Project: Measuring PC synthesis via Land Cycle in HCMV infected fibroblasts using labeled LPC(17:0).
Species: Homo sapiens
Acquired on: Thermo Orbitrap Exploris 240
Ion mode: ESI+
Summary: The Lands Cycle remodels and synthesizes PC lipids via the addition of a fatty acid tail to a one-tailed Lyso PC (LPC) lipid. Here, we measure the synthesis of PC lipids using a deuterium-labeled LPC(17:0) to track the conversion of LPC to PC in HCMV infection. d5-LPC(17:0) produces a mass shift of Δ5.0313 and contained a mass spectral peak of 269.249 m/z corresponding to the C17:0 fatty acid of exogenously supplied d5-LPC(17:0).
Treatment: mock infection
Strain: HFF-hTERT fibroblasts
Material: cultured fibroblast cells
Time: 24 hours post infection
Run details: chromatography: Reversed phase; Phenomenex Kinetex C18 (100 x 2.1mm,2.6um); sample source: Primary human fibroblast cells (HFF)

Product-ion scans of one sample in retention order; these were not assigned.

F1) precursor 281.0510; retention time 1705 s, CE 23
[209.0721 92]
[218.0721 84]
[236.1209 100]
[281.0523 94]

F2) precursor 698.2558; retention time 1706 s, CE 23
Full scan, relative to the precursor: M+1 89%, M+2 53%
[110.1513 49]
[169.8614 49]
[187.8812 51]
[188.1845 50]
[201.8927 48]
[221.0846 81]
[239.0942 79]
[295.1034 80]
[337.0751 57]
[369.1230 100]
[584.8943 63]
[665.9849 51]

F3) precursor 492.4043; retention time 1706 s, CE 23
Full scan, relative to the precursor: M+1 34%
[130.8986 89]
[136.0998 88]
[179.8041 98]
[183.0449 100]
[315.7898 84]
[439.1389 92]

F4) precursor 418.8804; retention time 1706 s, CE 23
[151.9487 67]
[202.0889 100]
[271.1551 62]
[301.3063 66]
[311.9710 66]

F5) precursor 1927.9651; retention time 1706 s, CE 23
[157.3418 61]
[202.0889 100]
[218.4479 58]
[306.9279 58]
[334.4792 68]
[411.8897 58]
[417.6324 55]
[519.8544 59]
[526.2972 65]
[534.8170 60]
[903.5005 69]
[945.7853 64]
[1756.1187 72]
[1853.2809 71]

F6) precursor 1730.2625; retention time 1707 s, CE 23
[166.2938 92]
[176.0830 89]
[313.9035 100]
[390.8920 88]
[797.4140 91]

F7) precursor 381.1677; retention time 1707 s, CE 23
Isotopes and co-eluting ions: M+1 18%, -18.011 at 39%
[58.9935 7]
[90.0434 7]
[92.9109 7]
[102.0657 6]
[267.2383 7]
[314.0189 7]
[381.1671 100]

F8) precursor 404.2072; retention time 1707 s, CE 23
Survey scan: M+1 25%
[50.3978 78]
[67.0003 78]
[80.1271 85]
[130.0239 89]
[157.4965 76]
[170.2000 90]
[232.5977 100]

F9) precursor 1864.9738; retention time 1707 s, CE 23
[194.2898 77]
[202.0887 100]
[214.7181 60]
[341.9782 66]
[396.7332 67]
[398.6065 68]
[424.9098 66]
[766.3679 66]
[770.7764 78]
[1007.9606 63]

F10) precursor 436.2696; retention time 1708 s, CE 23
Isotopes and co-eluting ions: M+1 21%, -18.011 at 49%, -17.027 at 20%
[82.0269 100]
[138.0983 91]
[244.1363 99]
[274.8093 81]

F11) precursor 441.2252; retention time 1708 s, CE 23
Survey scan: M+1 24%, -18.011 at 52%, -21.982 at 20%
[97.9477 5]
[104.0820 5]
[108.8777 4]
[155.9124 5]
[248.1635 5]
[419.3005 5]
[435.8906 4]
[438.9732 4]
[441.2247 100]

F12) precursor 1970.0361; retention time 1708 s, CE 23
[160.6521 78]
[170.8789 91]
[691.4728 100]
[692.7545 86]
[703.2653 97]
[1001.7574 89]

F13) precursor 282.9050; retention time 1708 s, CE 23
[50.1752 87]
[52.6541 88]
[60.2084 89]
[64.3731 92]
[73.6594 100]
[108.4736 89]
[121.7344 89]
[149.7625 83]
[154.5453 99]
[164.3785 97]
[217.2295 86]

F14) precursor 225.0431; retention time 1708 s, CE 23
[88.9781 33]
[223.2847 28]
[225.0429 100]

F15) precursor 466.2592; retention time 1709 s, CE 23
[79.9835 85]
[166.8982 96]
[217.1866 100]
[334.8333 92]
[387.9001 90]

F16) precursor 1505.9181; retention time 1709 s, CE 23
[349.0100 86]
[525.7398 81]
[694.9854 93]
[847.8993 78]
[1042.8815 100]

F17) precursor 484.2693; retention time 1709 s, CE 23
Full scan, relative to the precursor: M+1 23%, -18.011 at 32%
[76.0702 67]
[132.0117 62]
[262.7397 78]
[295.7506 62]
[370.1878 74]
[484.2736 100]

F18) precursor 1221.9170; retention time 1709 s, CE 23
[169.9267 100]
[203.0707 82]
[847.2175 86]
[880.3624 88]
[977.9227 89]
[1134.5284 96]
[1216.2515 89]

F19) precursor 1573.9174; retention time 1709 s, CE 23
[153.7167 75]
[157.8933 85]
[191.9899 90]
[193.0752 85]
[237.3471 79]
[456.6111 100]
[535.7158 79]

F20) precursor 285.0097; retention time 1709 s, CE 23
[55.0557 91]
[82.0422 96]
[85.9704 91]
[147.8654 97]
[150.9414 94]
[161.0153 100]
[166.7973 86]
[231.2643 95]

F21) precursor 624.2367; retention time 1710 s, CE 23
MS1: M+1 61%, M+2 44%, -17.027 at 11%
[69.9585 77]
[170.0305 81]
[337.8065 78]
[366.9644 86]
[414.3312 99]
[481.2915 100]

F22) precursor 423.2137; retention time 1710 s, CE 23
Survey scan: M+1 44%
[50.8826 13]
[53.7042 13]
[65.4349 14]
[70.1671 15]
[83.7557 14]
[163.2616 13]
[169.8721 14]
[173.9363 17]
[423.2139 100]

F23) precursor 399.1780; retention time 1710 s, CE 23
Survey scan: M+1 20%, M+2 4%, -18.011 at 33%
[68.9020 2]
[88.9781 3]
[95.8926 2]
[126.9463 2]
[202.0304 2]
[202.0654 4]
[214.7883 2]
[246.2986 2]
[307.6884 2]
[399.1779 100]

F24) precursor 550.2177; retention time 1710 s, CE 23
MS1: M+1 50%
[59.5533 94]
[76.5054 90]
[133.7116 100]
[278.7573 84]
[287.4036 93]
[477.4148 93]

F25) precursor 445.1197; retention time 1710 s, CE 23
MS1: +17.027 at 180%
[70.0655 64]
[102.9020 60]
[201.9059 63]
[211.8307 63]
[221.2462 70]
[228.9386 66]
[247.2831 52]
[249.2515 57]
[359.0276 100]

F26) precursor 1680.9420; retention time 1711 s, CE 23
[166.7248 94]
[195.5219 95]
[225.6167 79]
[326.7997 87]
[363.4016 100]
[364.3612 89]
[524.0801 96]
[613.5592 92]
[619.4584 91]

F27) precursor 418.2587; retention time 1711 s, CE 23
[66.9372 87]
[75.0256 75]
[89.9128 85]
[154.1434 100]
[159.0437 80]
[160.9058 76]
[195.1726 79]
[245.0453 91]
[330.7585 90]

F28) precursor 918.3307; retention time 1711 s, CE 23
[113.0544 93]
[124.0187 91]
[125.1245 84]
[138.8291 87]
[239.3015 97]
[347.0190 100]
[443.9673 92]
[608.0476 95]

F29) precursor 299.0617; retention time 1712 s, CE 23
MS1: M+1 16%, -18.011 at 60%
[66.9309 44]
[85.0025 56]
[91.0821 52]
[94.9637 46]
[202.0889 100]
[299.0619 84]

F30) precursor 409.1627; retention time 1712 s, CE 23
[122.8549 26]
[185.0290 26]
[268.7496 25]
[350.9488 30]
[409.1616 100]
